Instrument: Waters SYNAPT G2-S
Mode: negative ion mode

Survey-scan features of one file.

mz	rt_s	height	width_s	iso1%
204.069	145	8.5e2	6	-
313.056	145	6.9e2	8	-
137.023	145	6.7e2	8	-
343.066	145	6.6e2	10	-
261.133	145	6.5e2	8	-
346.132	145	5.2e2	13	-
256.119	145	4.5e2	5	-
278.999	145	3.5e2	6	-
259.027	146	4.5e3	5	-
231.991	146	3.8e3	8	-
203.128	146	3.0e3	4	-
321.154	146	2.3e3	6	-
625.140	146	2.1e3	6	32
361.113	146	2.0e3	6	24
258.133	146	1.8e3	7	-
315.071	146	1.8e3	4	-
359.133	146	1.7e3	9	-
211.060	146	1.3e3	18	-
199.097	146	1.1e3	8	-
511.054	146	9.1e2	10	-
252.977	146	7.1e2	10	-
460.159	146	5.6e2	4	-
212.092	147	4.7e3	7	-
279.017	147	3.7e3	5	-
171.102	147	2.3e3	5	-
276.090	147	1.7e3	6	-
135.045	147	1.6e3	4	-
177.055	147	1.5e3	3	-
427.069	147	1.3e3	14	-
223.060	147	1.2e3	6	-
351.128	147	1.1e3	4	-
399.038	147	9.0e2	11	-
433.205	147	7.8e2	22	-
324.071	147	7.4e2	7	-
314.106	147	6.1e2	6	-
185.081	147	4.2e2	8	-
318.127	147	3.8e2	7	-
468.188	147	3.8e2	11	-
305.123	147	3.5e2	10	-
389.143	148	2.2e3	5	-
333.154	148	2.1e3	4	-
431.190	148	1.9e3	3	-
188.037	148	1.9e3	3	-
338.041	148	1.3e3	13	-
523.179	148	1.2e3	8	-
211.097	148	1.1e3	7	-
425.166	148	9.4e2	6	-
403.123	148	8.6e2	7	-
286.130	148	7.8e2	6	-
334.134	148	7.2e2	10	-
621.108	148	7.0e2	11	38
274.074	148	6.4e2	12	-
651.120	148	6.2e2	8	-
369.082	148	6.2e2	19	-
445.078	148	5.8e2	4	-
253.117	148	4.2e2	4	-
277.018	148	3.8e2	13	-
284.023	148	3.7e2	14	-
170.082	149	4.4e3	5	-
537.196	149	2.3e3	4	-
263.112	149	2.0e3	3	-
270.991	149	2.0e3	11	16
157.086	149	2.0e3	5	-
321.059	149	1.7e3	3	-
228.124	149	1.6e3	4	-
513.105	149	1.3e3	4	22
123.044	149	1.3e3	4	-
429.211	149	1.1e3	6	-
475.089	149	4.8e2	5	-
101.023	149	4.2e2	8	-
456.156	150	4.5e3	4	17
644.106	150	3.8e3	4	-
239.092	150	3.4e3	5	-
290.105	150	3.2e3	4	-
308.116	150	1.9e3	6	-
131.036	150	9.8e2	4	-
243.033	150	8.4e2	4	-
835.298	150	6.7e2	4	-
159.030	150	6.6e2	4	-
376.146	150	5.0e2	12	-
408.090	150	4.4e2	7	-
331.174	150	3.8e2	16	-
160.040	151	3.9e3	10	12
371.133	151	3.4e3	5	-
195.102	151	2.9e3	5	-
158.081	151	2.6e3	3	-
260.059	151	1.8e3	5	-
453.079	151	1.8e3	4	-
274.003	151	1.7e3	12	-
229.143	151	1.7e3	3	-
149.024	151	1.2e3	4	-
833.282	151	1.1e3	4	-
144.045	151	9.0e2	6	-
499.087	151	8.2e2	6	-
831.269	151	8.0e2	5	-
147.044	151	7.1e2	13	-
443.191	151	7.1e2	9	-
339.035	151	5.6e2	8	-
191.034	151	5.4e2	14	-
327.141	151	5.4e2	4	-
331.102	151	5.2e2	10	-
329.161	151	3.2e2	14	-
197.045	151	2.8e2	11	-
287.022	152	2.3e3	9	-
351.068	152	1.7e3	4	-
318.100	152	1.6e3	7	-
127.075	152	1.3e3	4	-
401.146	152	1.3e3	17	23
707.126	152	1.2e3	4	-
349.093	152	9.0e2	9	-
849.292	152	6.4e2	8	-
247.028	152	6.1e2	7	-
301.128	152	5.6e2	5	-
226.018	152	3.9e2	15	-
230.011	152	2.9e2	8	-
222.026	153	3.0e3	4	-
208.061	153	2.1e3	5	-
463.087	153	1.7e3	5	-
377.181	153	1.2e3	10	-
493.168	153	8.8e2	5	-
301.175	153	7.6e2	4	-
287.055	153	7.0e2	15	-
302.033	153	7.0e2	12	-
377.195	153	6.7e2	6	-
355.139	153	6.7e2	9	-
359.125	153	5.4e2	6	-
289.165	153	5.3e2	13	-
239.069	153	4.9e2	18	-
155.107	153	3.8e2	12	-
415.197	153	3.5e2	7	-
399.130	154	2.1e3	4	-
449.108	154	1.8e3	5	-
139.040	154	1.6e3	13	-
407.191	154	8.2e2	17	-
303.071	154	5.9e2	5	-
459.186	154	5.5e2	11	-
373.113	154	5.1e2	20	-
230.139	156	3.1e3	7	-
294.099	156	2.6e3	4	-
332.117	156	2.3e3	6	-
419.192	156	2.1e3	5	-
292.121	156	1.7e3	6	-
387.128	156	1.6e3	4	-
343.139	156	1.5e3	8	-
308.118	156	4.8e2	6	-
445.172	156	4.7e2	7	-
299.111	156	3.8e2	9	-
353.087	156	3.4e2	13	-
316.123	156	3.0e2	5	-
407.980	156	2.8e2	8	-
335.124	157	4.4e3	7	-
275.103	157	3.6e3	4	-
217.108	157	3.2e3	6	-
317.124	157	2.9e3	7	-
337.149	157	2.2e3	6	-
369.118	157	1.7e3	5	-
367.013	157	1.3e3	19	-
376.141	157	9.8e2	7	-
183.102	157	9.2e2	9	-
387.094	157	8.3e2	7	-
331.140	157	7.6e2	10	-
209.081	157	5.0e2	11	-
301.058	157	3.3e2	7	-
422.148	157	3.0e2	5	-
201.113	158	4.9e3	4	-
253.051	158	3.6e3	3	-
451.064	158	3.2e3	3	-
461.108	158	2.7e3	6	35
107.050	158	2.7e3	3	-
590.282	158	2.2e3	21	35
350.153	158	3.4e2	18	-
309.101	159	4.1e3	3	-
264.089	159	2.0e3	4	-
431.191	159	1.5e3	4	-
199.097	159	1.3e3	8	-
498.201	159	1.2e3	7	-
225.077	159	1.1e3	4	-
383.133	159	9.1e2	5	-
134.036	159	7.8e2	11	-
461.241	159	7.0e2	15	-
345.039	159	6.2e2	18	-
149.060	159	6.0e2	9	-
153.092	159	4.3e2	5	-
299.150	159	4.0e2	34	-
447.096	159	3.8e2	6	-
263.022	159	2.8e2	10	-
418.177	159	2.7e2	9	-
260.150	159	2.6e2	5	-
325.092	160	2.7e3	6	-
419.133	160	2.6e3	6	-
355.103	160	1.8e3	3	-
378.160	160	1.7e3	4	-
181.086	160	5.9e2	5	-
143.071	160	5.6e2	5	-
453.108	160	5.4e2	4	-
333.155	161	4.0e3	5	17
171.102	161	3.5e3	4	-
665.173	161	2.5e3	5	22
319.139	161	1.9e3	6	-
609.182	161	1.6e3	7	-
